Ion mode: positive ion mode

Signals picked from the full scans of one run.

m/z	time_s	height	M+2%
1009.501	878	3.7e1	-
484.279	878	3.3e1	-
1043.447	878	3.2e1	-
304.977	878	2.5e1	-
948.542	878	2.4e1	-
640.139	878	2.1e1	-
648.653	878	1.9e1	-
947.519	878	5.4e1	-
620.622	878	1.9e1	-
1504.702	879	2.0e1	-
101.069	879	2.5e1	-
618.429	879	2.4e1	-
707.384	879	2.2e1	-
480.446	879	1.9e1	-
737.378	880	8.8e1	-
1101.561	880	4.3e1	-
527.242	880	4.2e1	-
588.749	880	2.5e1	-
367.623	880	2.1e1	-
272.089	880	2.1e1	-
967.553	880	6.6e1	-
668.356	880	4.0e1	-
512.228	880	3.1e1	-
1247.654	880	2.6e1	-
747.405	880	2.6e1	-
538.192	880	2.0e1	-
624.648	880	1.9e1	-
1043.435	880	1.9e1	-
497.309	881	7.9e1	-
625.317	881	7.0e1	-
383.185	881	6.2e1	-
617.425	881	5.3e1	-
739.401	881	3.6e1	-
600.417	881	3.6e1	-
1024.470	881	3.3e1	-
1173.702	881	2.7e1	-
601.418	881	2.4e1	-
754.512	881	7.6e1	-
705.381	881	6.7e1	-
547.397	881	6.7e1	-
624.316	881	6.2e1	-
186.983	881	2.8e1	-
747.422	881	2.4e1	-
625.819	881	2.4e1	-
269.176	882	4.2e1	-
740.490	882	4.0e1	-
633.412	882	3.7e1	-
354.345	882	3.2e1	-
599.413	882	3.1e1	-
811.361	882	2.9e1	-
528.335	882	2.7e1	-
335.262	882	2.6e1	-
618.599	882	2.1e1	-
1248.652	882	1.9e1	-
431.224	882	3.4e1	-
383.686	882	3.1e1	-
384.179	882	2.8e1	-
706.397	882	2.4e1	-
548.513	882	2.3e1	-
536.527	882	2.0e1	-
540.196	883	8.0e1	-
735.466	883	2.3e1	-
542.188	883	3.9e1	-
1025.458	883	2.4e1	-
606.594	883	2.1e1	-
578.570	883	2.1e1	-
607.179	884	2.9e1	-
538.203	884	2.3e1	-
449.258	884	7.8e1	-
290.611	884	3.4e1	-
582.598	884	2.0e1	-
496.479	884	2.0e1	-
640.122	884	1.9e1	-
989.539	885	5.6e1	-
610.610	885	2.6e1	-
967.545	885	7.2e1	-
989.524	885	5.4e1	-
541.387	885	3.7e1	-
767.463	886	3.3e1	-
641.116	886	3.2e1	-
559.403	886	3.1e1	-
673.432	886	8.4e1	-
540.188	886	6.6e1	-
1023.477	886	5.4e1	-
691.437	886	5.1e1	-
497.315	886	4.5e1	-
582.581	886	2.4e1	-
550.539	886	2.3e1	-
692.451	886	2.2e1	-
113.016	887	3.0e1	-
988.508	887	2.6e1	-
506.483	887	2.3e1	-
705.376	887	2.2e1	-
744.439	887	5.8e1	-
140.993	887	3.7e1	-
554.556	887	2.1e1	-
376.320	887	1.9e1	-
485.287	888	6.9e1	-
182.967	888	2.4e1	-
529.383	888	8.5e1	-
101.068	888	2.7e1	-
494.471	888	2.5e1	-
646.623	888	2.0e1	-
509.423	889	5.6e1	-
989.534	889	5.1e1	-
140.996	889	4.1e1	-
527.237	889	4.1e1	-
454.233	889	3.6e1	-
689.482	889	3.5e1	-
592.579	889	2.5e1	-
455.223	889	2.3e1	-
512.221	889	2.1e1	-
383.186	889	2.1e1	-
968.541	889	3.3e1	-
510.416	889	2.5e1	-
496.497	889	2.1e1	-
144.984	889	1.9e1	-
1022.469	890	1.9e1	-
633.421	890	2.5e1	-
991.559	891	3.1e1	-
622.623	891	2.9e1	-
1025.465	891	2.8e1	-
270.603	891	2.0e1	-
186.984	891	3.9e1	-
506.468	891	2.7e1	-
609.191	892	2.5e1	-
582.231	892	2.1e1	-
615.402	892	1.9e1	-
686.130	892	2.1e1	-
165.993	892	1.9e1	-
687.134	893	3.2e1	-
614.564	893	2.1e1	-
644.612	893	2.0e1	-
496.488	893	2.3e1	-
618.425	893	2.2e1	-
616.405	893	2.2e1	-
686.508	893	1.9e1	-
1024.488	893	1.9e1	-
182.963	894	4.2e1	-
520.485	894	2.7e1	-
618.605	894	2.5e1	-
590.553	894	2.1e1	-
967.563	894	4.1e1	-
599.419	894	3.8e1	-
524.511	894	2.7e1	-
546.507	894	2.3e1	-
616.579	894	2.0e1	-
648.654	894	1.9e1	-
600.421	895	4.5e1	-
508.487	895	4.4e1	-
468.280	895	3.2e1	-
606.593	895	2.9e1	-
990.531	895	2.0e1	-
304.972	896	4.3e1	-
767.453	896	2.6e1	-
554.571	896	2.5e1	-
1013.544	896	2.2e1	-
140.993	897	5.5e1	-
245.882	897	3.9e1	-
580.203	897	3.8e1	-
548.519	897	2.6e1	-
635.637	897	2.3e1	-
602.566	897	2.0e1	-
485.282	897	6.7e1	-
641.128	897	3.0e1	-
536.520	897	2.8e1	-
630.596	897	2.1e1	-
182.967	898	3.8e1	-
145.954	898	3.6e1	-
767.471	898	2.7e1	-
632.611	898	2.2e1	-
354.339	898	8.3e1	-
580.570	898	3.3e1	-
510.505	898	3.2e1	-
554.559	898	3.0e1	-
538.535	898	2.5e1	-
243.886	899	7.7e1	-
304.977	899	4.4e1	-
590.572	899	2.7e1	-
540.204	899	2.7e1	-
543.202	899	8.4e1	-
245.228	899	2.2e1	-
678.684	899	2.2e1	-
509.274	900	4.6e1	-
641.137	900	3.9e1	-
642.481	900	3.5e1	-
594.585	900	3.1e1	-
281.249	900	3.0e1	-
604.582	900	2.9e1	-
1025.496	900	2.7e1	-
335.162	900	2.4e1	-
496.479	900	2.3e1	-
643.135	900	2.2e1	-
614.562	900	2.0e1	-
263.237	900	8.6e1	-
486.287	900	2.9e1	-
790.529	900	2.7e1	-
454.427	900	2.0e1	-
533.426	901	7.9e1	-
245.884	901	3.6e1	-
284.909	901	3.4e1	-
377.323	901	3.4e1	-
970.589	901	3.0e1	-
574.533	901	2.6e1	-
713.483	901	5.1e1	-
526.533	901	2.9e1	-
620.618	901	2.8e1	-
733.456	901	2.5e1	-
545.210	901	2.1e1	-
560.518	902	3.2e1	-
637.643	902	2.1e1	-
536.513	902	4.0e1	-
559.387	902	3.1e1	-
662.656	902	3.0e1	-
544.215	902	2.4e1	-
599.411	903	4.2e1	-
566.571	903	3.4e1	-
611.459	903	2.7e1	-
546.507	903	2.5e1	-
486.296	903	2.1e1	-
630.596	903	2.0e1	-
542.212	903	6.1e1	-
186.982	903	5.5e1	-
566.559	903	4.1e1	-
506.471	903	2.7e1	-
620.263	903	2.1e1	-
540.191	903	2.0e1	-
283.278	903	1.9e1	-
621.268	904	8.8e1	-
302.977	904	8.2e1	-
643.251	904	4.4e1	-
830.499	904	4.2e1	-
594.594	904	3.5e1	-
110.018	904	2.4e1	-
709.125	904	2.0e1	-
182.962	904	4.4e1	-
1013.542	904	2.2e1	-
115.966	905	6.2e1	-
550.535	905	3.9e1	-
510.499	905	3.5e1	-
620.610	905	3.4e1	-
304.970	905	3.3e1	-
548.521	905	3.0e1	-
385.205	905	2.7e1	-
632.599	905	2.7e1	-
604.568	905	2.3e1	-
605.578	905	2.0e1	-
627.350	905	1.9e1	-
243.885	905	8.4e1	-
730.508	905	4.2e1	-
969.571	905	3.9e1	-
580.210	905	3.5e1	-
245.879	906	3.5e1	-
291.271	906	2.9e1	-
992.570	906	2.7e1	-
492.457	906	1.9e1	-
975.570	906	7.8e1	-
554.433	906	4.2e1	-
576.541	906	4.1e1	-
561.530	906	2.3e1	-
167.991	906	1.9e1	-
733.448	907	5.0e1	-
101.009	907	3.2e1	-
544.203	907	2.6e1	-
101.966	907	1.9e1	-
103.958	907	1.9e1	-
467.274	907	7.8e1	-
542.205	907	5.9e1	-
682.156	907	3.3e1	-
117.963	907	3.2e1	-
596.605	907	3.0e1	-
650.658	907	2.7e1	-
532.490	907	2.7e1	-
644.606	907	2.3e1	-
609.192	907	2.3e1	-
631.592	907	2.0e1	-
291.614	907	1.9e1	-
302.980	908	6.2e1	-
578.562	908	4.5e1	-
554.570	908	2.7e1	-
664.665	908	2.5e1	-
539.539	908	2.1e1	-
530.461	908	2.0e1	-
581.587	908	1.9e1	-
465.257	909	3.9e1	-
641.129	909	3.7e1	-
629.176	909	3.3e1	-
650.649	909	3.0e1	-
100.958	909	2.8e1	-
630.588	909	2.4e1	-
563.528	909	2.1e1	-
182.963	909	5.8e1	-
284.913	909	3.9e1	-
648.643	909	2.9e1	-
709.111	909	2.7e1	-
624.637	909	2.6e1	-
413.275	909	2.1e1	-
548.523	910	4.3e1	-
562.535	910	4.2e1	-
588.543	910	3.4e1	-
992.552	910	3.1e1	-
165.991	910	4.8e1	-
146.980	910	2.5e1	-
538.203	910	2.0e1	-
484.499	910	1.9e1	-
1025.485	910	1.9e1	-
617.423	911	5.9e1	-
600.406	911	5.1e1	-
599.418	911	4.0e1	-
601.421	911	3.5e1	-
138.980	911	3.3e1	-
574.531	911	3.0e1	-
580.218	911	3.0e1	-
593.578	911	2.1e1	-
482.466	911	2.0e1	-
313.906	911	2.0e1	-
110.019	911	1.9e1	-
515.356	911	4.7e1	-
600.416	911	4.1e1	-
602.562	911	2.6e1	-
616.413	911	2.2e1	-
688.680	911	1.9e1	-
871.501	912	6.4e1	-
515.350	912	5.4e1	-
562.527	912	3.8e1	-
630.598	912	3.0e1	-
642.588	912	2.5e1	-
544.204	912	2.5e1	-
666.681	912	2.5e1	-
579.561	912	2.4e1	-
471.331	912	4.7e1	-
538.529	912	4.6e1	-
101.507	912	4.1e1	-
560.517	912	3.7e1	-
223.988	912	3.3e1	-
567.574	912	2.6e1	-
664.675	912	2.5e1	-
674.656	912	2.4e1	-
256.909	912	2.1e1	-
100.011	913	6.2e1	-
632.614	913	3.2e1	-
553.544	913	3.1e1	-
644.602	913	2.6e1	-
156.993	913	2.5e1	-
682.147	913	2.4e1	-
672.632	913	2.1e1	-
186.985	913	6.2e1	-
508.481	913	3.9e1	-
606.599	913	3.9e1	-
538.525	913	3.8e1	-
114.015	913	3.1e1	-
579.571	913	2.3e1	-
551.543	913	2.2e1	-
609.610	913	1.9e1	-
182.967	914	4.6e1	-
498.497	914	2.7e1	-
537.518	914	2.3e1	-
672.643	914	2.2e1	-
824.552	914	5.3e1	-
540.548	914	4.4e1	-
606.589	914	4.0e1	-
223.991	914	3.8e1	-
616.569	914	3.4e1	-
1013.523	914	2.6e1	-
691.442	914	2.4e1	-
581.585	914	2.3e1	-
484.488	914	2.1e1	-
608.599	915	4.0e1	-
610.617	915	3.5e1	-
256.913	915	2.7e1	-
629.183	915	2.2e1	-
472.338	915	2.0e1	-
643.124	915	1.9e1	-
505.253	915	5.5e1	-
550.536	915	4.7e1	-
591.581	915	2.4e1	-
650.660	916	3.7e1	-
656.606	916	2.7e1	-
575.537	916	2.6e1	-
549.509	916	2.6e1	-
525.526	916	2.4e1	-
308.291	916	2.3e1	-
286.906	916	2.2e1	-
605.596	916	2.2e1	-
471.326	916	7.2e1	-
552.546	916	5.9e1	-
799.533	916	5.7e1	-
536.520	916	4.9e1	-
522.501	916	4.6e1	-
973.548	916	4.5e1	-
142.990	916	4.4e1	-
520.487	916	4.2e1	-
676.673	916	3.3e1	-
447.255	916	2.5e1	-
624.639	916	2.3e1	-
794.582	916	2.3e1	-
593.580	916	2.2e1	-
471.336	917	5.7e1	-
554.553	917	4.2e1	-
395.198	917	2.6e1	-
